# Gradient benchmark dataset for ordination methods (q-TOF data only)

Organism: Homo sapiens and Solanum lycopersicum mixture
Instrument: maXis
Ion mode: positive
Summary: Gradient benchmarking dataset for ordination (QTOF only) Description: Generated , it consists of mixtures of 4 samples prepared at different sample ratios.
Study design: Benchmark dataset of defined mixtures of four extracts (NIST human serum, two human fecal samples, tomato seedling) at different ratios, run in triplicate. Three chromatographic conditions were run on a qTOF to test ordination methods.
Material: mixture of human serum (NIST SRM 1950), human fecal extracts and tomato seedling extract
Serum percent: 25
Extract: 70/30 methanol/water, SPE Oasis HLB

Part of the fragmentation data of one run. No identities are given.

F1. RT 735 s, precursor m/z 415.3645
peak 95.0824 0.03,
peak 104.0497 0.02,
peak 123.0805 0.03,
peak 145.1004 0.03,
peak 147.1147 0.03,
peak 151.0744 1.00,
peak 152.0762 0.07,
peak 159.1168 0.03,
peak 161.1321 0.26,
peak 163.1102 0.03,
peak 165.0917 0.02,
peak 177.0905 0.07,
peak 191.1059 0.28,
peak 192.1094 0.04,
peak 205.1198 0.09,
peak 255.2100 0.17,
peak 256.2187 0.03,
peak 273.2202 0.26,
peak 274.2227 0.05

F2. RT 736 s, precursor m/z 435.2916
peak 105.0711 0.09,
peak 123.0777 0.10,
peak 138.0636 0.13,
peak 141.0686 0.09,
peak 144.0961 0.06,
peak 149.0712 0.06,
peak 149.1325 0.07,
peak 150.0686 0.23,
peak 151.0749 1.00,
peak 151.1471 0.06,
peak 152.0781 0.43,
peak 153.0535 0.09,
peak 173.0952 0.05,
peak 175.1142 0.08,
peak 183.1202 0.09,
peak 189.0903 0.09,
peak 191.1063 0.47,
peak 195.1177 0.09,
peak 414.3531 0.33,
peak 415.3492 0.28,
peak 416.3614 0.14,
peak 433.2997 0.06

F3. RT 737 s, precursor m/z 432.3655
peak 122.0709 0.02,
peak 123.0803 0.03,
peak 150.0665 0.24,
peak 151.0746 1.00,
peak 152.0790 0.15,
peak 164.0824 0.03,
peak 175.0735 0.04,
peak 177.0909 0.04,
peak 189.0927 0.02,
peak 191.1065 0.33,
peak 192.1109 0.04,
peak 205.1195 0.02,
peak 414.3499 0.49,
peak 415.3526 0.16

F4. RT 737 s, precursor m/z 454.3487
peak 123.0402 0.13,
peak 151.0708 0.08,
peak 167.0664 0.07,
peak 172.0488 1.00,
peak 173.0457 0.11,
peak 190.0635 0.10,
peak 210.0276 0.07,
peak 213.0847 0.35,
peak 227.1994 0.11,
peak 283.2682 0.19,
peak 305.2467 0.07,
peak 305.2821 0.51,
peak 306.2815 0.14,
peak 437.3372 0.07

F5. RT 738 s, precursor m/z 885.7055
peak 454.3414 1.00,
peak 455.3447 0.32,
peak 456.3501 0.04

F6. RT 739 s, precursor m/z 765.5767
peak 189.1620 0.03,
peak 195.1389 0.03,
peak 201.1642 0.03,
peak 215.1788 0.05,
peak 221.1546 0.03,
peak 229.1923 0.02,
peak 243.2098 0.02,
peak 245.1562 0.05,
peak 247.1695 0.03,
peak 261.1862 0.03,
peak 275.1997 0.03,
peak 309.2564 0.17,
peak 310.2587 0.05,
peak 321.2567 0.02,
peak 337.2535 0.15,
peak 338.2539 0.04,
peak 339.2671 0.06,
peak 355.2625 0.63,
peak 356.2670 0.19,
peak 357.2787 1.00,
peak 358.2814 0.17,
peak 373.2732 0.16,
peak 374.2787 0.05,
peak 729.5440 0.15,
peak 730.5460 0.09,
peak 731.5549 0.02

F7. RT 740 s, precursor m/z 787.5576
peak 102.9712 0.01,
peak 124.9986 0.01,
peak 177.1648 0.01,
peak 184.0723 0.36,
peak 185.0797 0.02,
peak 312.2960 0.02,
peak 355.2696 0.01,
peak 357.2782 0.06,
peak 358.2836 0.02,
peak 395.2577 0.08,
peak 396.2576 0.02,
peak 397.2775 0.03,
peak 415.2821 0.02,
peak 436.3486 0.01,
peak 454.3402 0.01,
peak 455.3541 0.02,
peak 524.4999 0.07,
peak 525.5027 0.04,
peak 771.5212 0.01,
peak 787.5460 1.00

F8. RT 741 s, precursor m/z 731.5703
peak 101.0593 0.04,
peak 121.1027 0.04,
peak 145.0993 0.06,
peak 147.1184 0.05,
peak 161.1282 0.05,
peak 163.1520 0.07,
peak 165.0893 0.06,
peak 175.1442 0.07,
peak 181.1253 0.04,
peak 184.0738 0.15,
peak 187.1477 0.05,
peak 195.1396 0.11,
peak 201.1612 0.07,
peak 215.1835 0.09,
peak 217.1953 0.10,
peak 221.1502 0.09,
peak 229.1968 0.11,
peak 235.1665 0.05,
peak 247.1694 0.10,
peak 249.1695 0.05,
peak 275.2027 0.05,
peak 275.2536 0.04,
peak 287.1429 0.05,
peak 288.1373 0.04,
peak 289.1540 0.04,
peak 293.2294 0.04,
peak 309.2611 0.06,
peak 337.2488 0.08,
peak 355.2658 0.09,
peak 357.2283 0.06,
peak 357.2804 1.00,
peak 358.2773 0.31,
peak 453.2289 0.04,
peak 455.3383 0.05,
peak 525.3713 0.04,
peak 714.4965 0.05

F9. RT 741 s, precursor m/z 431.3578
peak 107.0481 0.03,
peak 109.0972 0.04,
peak 122.0720 0.03,
peak 123.0801 0.04,
peak 135.1081 0.02,
peak 137.0599 0.04,
peak 145.1024 0.03,
peak 149.0960 0.03,
peak 150.0670 0.39,
peak 151.0747 1.00,
peak 152.0804 0.15,
peak 164.0865 0.03,
peak 165.0890 0.04,
peak 173.0966 0.02,
peak 175.0719 0.03,
peak 177.0937 0.05,
peak 189.0909 0.05,
peak 191.1065 0.35,
peak 192.1082 0.04,
peak 203.1099 0.06,
peak 205.1255 0.04,
peak 217.1218 0.02,
peak 231.1376 0.04,
peak 235.1631 0.02,
peak 357.2788 0.06,
peak 373.1652 0.03,
peak 414.3467 0.57,
peak 415.3530 0.14,
peak 416.3597 0.03

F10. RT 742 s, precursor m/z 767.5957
peak 135.1167 0.03,
peak 147.1158 0.02,
peak 149.1327 0.02,
peak 163.1475 0.02,
peak 175.1496 0.02,
peak 181.1220 0.02,
peak 189.1672 0.03,
peak 195.1391 0.04,
peak 201.1651 0.04,
peak 203.1774 0.02,
peak 215.1791 0.07,
peak 216.1812 0.02,
peak 217.1998 0.02,
peak 221.1537 0.05,
peak 227.1428 0.03,
peak 243.1705 0.02,
peak 245.1543 0.03,
peak 247.1678 0.03,
peak 261.1829 0.03,
peak 309.2561 0.16,
peak 310.2661 0.03,
peak 321.2572 0.02,
peak 337.2518 0.08,
peak 338.2565 0.03,
peak 339.2675 0.05,
peak 355.2633 0.47,
peak 356.2675 0.13,
peak 357.1978 0.02,
peak 357.2782 1.00,
peak 358.2826 0.27,
peak 359.2831 0.03,
peak 373.2684 0.08,
peak 374.2820 0.03,
peak 729.5501 0.09,
peak 730.5505 0.05

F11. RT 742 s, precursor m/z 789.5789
peak 99.0788 0.02,
peak 184.0728 1.00,
peak 185.0777 0.06,
peak 395.2557 0.03,
peak 397.2688 0.05,
peak 398.2687 0.02,
peak 415.3037 0.03,
peak 526.5216 0.03,
peak 703.4941 0.02,
peak 786.5885 0.06,
peak 787.5468 0.33

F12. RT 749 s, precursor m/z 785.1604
peak 184.0721 1.00,
peak 185.0788 0.05,
peak 293.0163 0.02,
peak 312.2579 0.03,
peak 524.5010 0.23,
peak 525.4998 0.07,
peak 785.1495 0.20

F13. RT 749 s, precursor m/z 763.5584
peak 135.1162 0.06,
peak 147.1161 0.04,
peak 165.0879 0.05,
peak 177.1570 0.04,
peak 184.0739 0.51,
peak 185.0801 0.07,
peak 186.0786 0.04,
peak 201.1649 0.04,
peak 204.0830 0.04,
peak 213.1592 0.06,
peak 241.1534 0.05,
peak 245.1552 0.05,
peak 279.2321 0.05,
peak 309.2576 0.35,
peak 310.2686 0.09,
peak 311.2650 0.04,
peak 319.2430 0.07,
peak 327.2718 0.04,
peak 337.2532 0.44,
peak 338.2575 0.08,
peak 339.2605 0.05,
peak 353.2504 0.12,
peak 354.2595 0.04,
peak 355.2080 0.08,
peak 355.2638 1.00,
peak 356.2660 0.30,
peak 357.2795 0.59,
peak 358.2807 0.10,
peak 359.2911 0.05,
peak 371.2515 0.04,
peak 373.2709 0.32,
peak 374.2757 0.06,
peak 389.2714 0.04,
peak 727.5259 0.12,
peak 728.5295 0.06,
peak 761.4788 0.05

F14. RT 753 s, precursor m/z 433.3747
peak 123.0799 0.05,
peak 150.0656 0.03,
peak 151.0749 1.00,
peak 152.0782 0.16,
peak 177.0899 0.03,
peak 191.1061 0.20,
peak 205.1217 0.06,
peak 414.3622 0.02

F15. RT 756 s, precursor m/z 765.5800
peak 121.0958 0.04,
peak 135.1192 0.04,
peak 150.1296 0.04,
peak 175.1418 0.03,
peak 184.0737 0.06,
peak 186.0812 0.03,
peak 201.1637 0.06,
peak 207.1353 0.03,
peak 215.1799 0.05,
peak 221.1492 0.04,
peak 229.1649 0.03,
peak 235.1609 0.04,
peak 247.1664 0.04,
peak 261.1853 0.05,
peak 275.2033 0.04,
peak 309.2580 0.43,
peak 310.2617 0.08,
peak 311.2670 0.05,
peak 319.2449 0.06,
peak 327.2720 0.03,
peak 337.2561 0.19,
peak 338.2566 0.06,
peak 339.2728 0.06,
peak 340.2765 0.04,
peak 355.2633 0.78,
peak 356.2638 0.22,
peak 357.2102 0.03,
peak 357.2785 0.71,
peak 358.2805 0.20,
peak 359.2894 0.03,
peak 373.2735 1.00,
peak 374.2781 0.27,
peak 391.2814 0.34,
peak 392.2869 0.15,
peak 394.2911 0.04,
peak 659.1838 0.03

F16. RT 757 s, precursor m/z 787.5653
peak 184.0723 1.00,
peak 185.0776 0.05,
peak 312.2913 0.03,
peak 413.2688 0.04,
peak 524.5008 0.20,
peak 525.5023 0.12,
peak 526.5195 0.03

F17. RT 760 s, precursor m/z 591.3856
peak 105.0695 0.05,
peak 109.0968 0.07,
peak 124.0081 0.05,
peak 135.1111 0.05,
peak 142.9391 0.52,
peak 147.1183 0.06,
peak 173.1283 0.08,
peak 184.0747 0.08,
peak 204.0474 0.40,
peak 205.0567 0.11,
peak 206.0616 1.00,
peak 207.0681 0.18,
peak 218.0600 0.10,
peak 232.0452 0.08,
peak 250.0452 0.06,
peak 307.0731 0.82,
peak 308.0858 0.09,
peak 309.0797 0.08,
peak 406.7426 0.05,
peak 470.3471 0.92,
peak 471.2804 0.06,
peak 471.3447 0.28,
peak 472.3582 0.12,
peak 498.3472 0.05,
peak 573.3695 0.21,
peak 574.3774 0.08,
peak 591.3810 0.10

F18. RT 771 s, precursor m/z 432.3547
peak 103.0492 0.08,
peak 107.0503 0.05,
peak 109.1016 0.06,
peak 120.0530 0.10,
peak 120.0807 1.00,
peak 121.0830 0.06,
peak 123.1196 0.05,
peak 149.0595 0.06,
peak 151.0742 0.27,
peak 152.0809 0.10,
peak 166.0843 0.37,
peak 179.1525 0.06,
peak 184.8921 0.07,
peak 191.1092 0.09,
peak 199.0267 0.05,
peak 199.1336 0.05

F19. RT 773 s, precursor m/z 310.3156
peak 128.1080 0.74,
peak 168.8679 1.00,
peak 218.8711 0.72

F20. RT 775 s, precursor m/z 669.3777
peak 99.0779 0.02,
peak 286.0254 0.25,
peak 287.0296 0.03,
peak 288.0230 0.05,
peak 306.2788 1.00,
peak 307.2812 0.15,
peak 318.0514 0.17,
peak 346.0833 0.04,
peak 364.0938 0.14,
peak 366.0918 0.04,
peak 390.1157 0.03,
peak 407.1433 0.03,
peak 411.3386 0.03,
peak 496.4681 0.08,
peak 497.4719 0.02,
peak 622.0220 0.08,
peak 669.3688 0.11

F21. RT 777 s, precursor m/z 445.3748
peak 109.1000 0.02,
peak 119.0850 0.03,
peak 137.0949 0.03,
peak 149.0968 0.07,
peak 163.1126 0.05,
peak 164.0813 0.19,
peak 165.0908 1.00,
peak 166.0951 0.06,
peak 175.1137 0.03,
peak 177.0921 0.05,
peak 179.1049 0.03,
peak 189.0873 0.04,
peak 189.1238 0.02,
peak 191.1063 0.08,
peak 203.1061 0.08,
peak 203.1447 0.02,
peak 205.1219 0.17,
peak 206.1273 0.04,
peak 217.1222 0.02,
peak 219.1347 0.04,
peak 231.1375 0.03,
peak 427.3594 0.04,
peak 428.3665 0.27,
peak 429.3637 0.06,
peak 430.3667 0.02

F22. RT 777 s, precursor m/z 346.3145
peak 95.0853 0.05,
peak 97.0306 0.05,
peak 109.1005 0.07,
peak 112.0745 0.14,
peak 135.1174 0.10,
peak 139.0925 0.06,
peak 140.1066 0.04,
peak 177.0533 0.05,
peak 178.1203 0.05,
peak 218.8796 0.05,
peak 318.3006 0.05,
peak 346.3098 1.00

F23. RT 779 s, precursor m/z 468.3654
peak 136.1220 0.02,
peak 144.9915 0.02,
peak 149.1264 0.02,
peak 165.0929 0.03,
peak 166.0960 0.04,
peak 186.0643 0.26,
peak 187.0646 0.03,
peak 204.0743 0.03,
peak 227.1005 0.02,
peak 305.2822 0.14,
peak 306.2878 0.05,
peak 468.3589 1.00

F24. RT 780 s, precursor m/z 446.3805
peak 136.0874 0.03,
peak 149.0950 0.05,
peak 163.1112 0.02,
peak 164.0828 0.32,
peak 165.0906 1.00,
peak 166.0939 0.11,
peak 177.0909 0.05,
peak 189.0907 0.03,
peak 189.1281 0.02,
peak 191.1062 0.05,
peak 203.1072 0.05,
peak 205.1218 0.17,
peak 206.1253 0.03,
peak 219.1356 0.02,
peak 428.3650 0.39,
peak 429.3681 0.11

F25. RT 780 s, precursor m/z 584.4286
peak 105.0682 0.10,
peak 107.0844 0.05,
peak 109.1006 0.07,
peak 119.0845 0.10,
peak 121.1015 0.06,
peak 135.1199 0.04,
peak 145.1005 0.12,
peak 147.1100 0.04,
peak 157.1017 0.11,
peak 158.1076 0.04,
peak 159.1151 0.05,
peak 165.0891 0.05,
peak 171.1166 0.06,
peak 172.1204 0.04,
peak 173.1341 0.08,
peak 175.1465 0.07,
peak 183.1185 0.04,
peak 185.1293 0.07,
peak 197.1335 0.07,
peak 199.1477 0.05,
peak 203.1398 0.06,
peak 221.1522 0.14,
peak 237.1593 0.04,
peak 247.1690 0.04,
peak 271.1398 0.04,
peak 286.1298 0.04,
peak 287.1847 0.03,
peak 299.1372 1.00,
peak 299.2014 0.03,
peak 300.1421 0.14,
peak 352.2387 0.05,
peak 491.3510 0.09,
peak 504.3582 0.07,
peak 505.3672 0.04,
peak 558.0172 0.10,
peak 584.4213 0.03

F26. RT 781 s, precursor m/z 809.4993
peak 102.0664 0.05,
peak 146.9806 0.08,
peak 151.1454 0.05,
peak 180.1013 1.00,
peak 181.1057 0.09,
peak 184.0747 0.31,
peak 199.1506 0.06,
peak 258.1468 0.04,
peak 285.1183 0.05,
peak 296.1181 0.05,
peak 297.1236 0.19,
peak 298.1285 0.06,
peak 303.1707 0.80,
peak 304.1750 0.17,
peak 309.0685 0.05,
peak 432.2622 0.05,
peak 462.2026 0.16,
peak 468.3146 0.05,
peak 468.3622 0.09,
peak 487.2939 0.07,
peak 489.3102 0.12,
peak 490.3126 0.05,
peak 501.3149 0.15,
peak 502.3130 0.07,
peak 550.5139 0.07,
peak 551.5186 0.07,
peak 585.2603 0.05,
peak 586.2797 0.10,
peak 587.2760 0.07,
peak 666.3926 0.08,
peak 667.3760 0.06,
peak 791.4772 0.08

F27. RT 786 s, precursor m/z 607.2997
peak 103.0409 0.04,
peak 147.1207 0.05,
peak 161.1321 0.05,
peak 459.2249 0.07,
peak 460.2325 0.11,
peak 461.2337 0.10,
peak 462.2220 0.04,
peak 547.2715 0.46,
peak 548.2866 0.15,
peak 549.2810 0.06,
peak 579.2878 0.07,
peak 605.3760 0.04,
peak 607.2944 1.00

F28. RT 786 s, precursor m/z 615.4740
peak 109.0976 0.60,
peak 163.1112 0.69,
peak 165.0861 0.53,
peak 181.1266 0.51,
peak 321.2514 0.52,
peak 335.2121 0.61,
peak 337.2419 0.59,
peak 613.4459 1.00

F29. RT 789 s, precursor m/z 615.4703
peak 199.0220 0.22,
peak 272.0995 0.06,
peak 317.1592 0.06,
peak 317.2022 0.07,
peak 329.2415 1.00,
peak 330.2403 0.17,
peak 335.2149 0.18,
peak 336.2187 0.07,
peak 337.2354 0.51,
peak 339.2635 0.06,
peak 413.9663 0.07,
peak 477.9930 0.06,
peak 597.4438 0.08,
peak 613.4490 0.26,
peak 613.5077 0.07

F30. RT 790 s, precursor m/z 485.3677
peak 91.0542 0.13,
peak 177.0159 0.14,
peak 191.0839 0.15,
peak 192.0849 0.14,
peak 197.0608 0.14,
peak 203.0689 1.00,
peak 204.0739 0.17,
peak 209.0841 0.16,
peak 219.0613 0.20,
peak 228.2363 0.14,
peak 229.2346 0.15,
peak 243.1692 0.13,
peak 262.1292 0.13,
peak 283.2660 0.15,
peak 311.1348 0.14,
peak 324.2617 0.16,
peak 403.2117 0.13,
peak 467.3468 0.49,
peak 468.3028 0.14,
peak 468.3538 0.36,
peak 470.3431 0.13,
peak 482.3679 0.12,
peak 483.3842 0.23
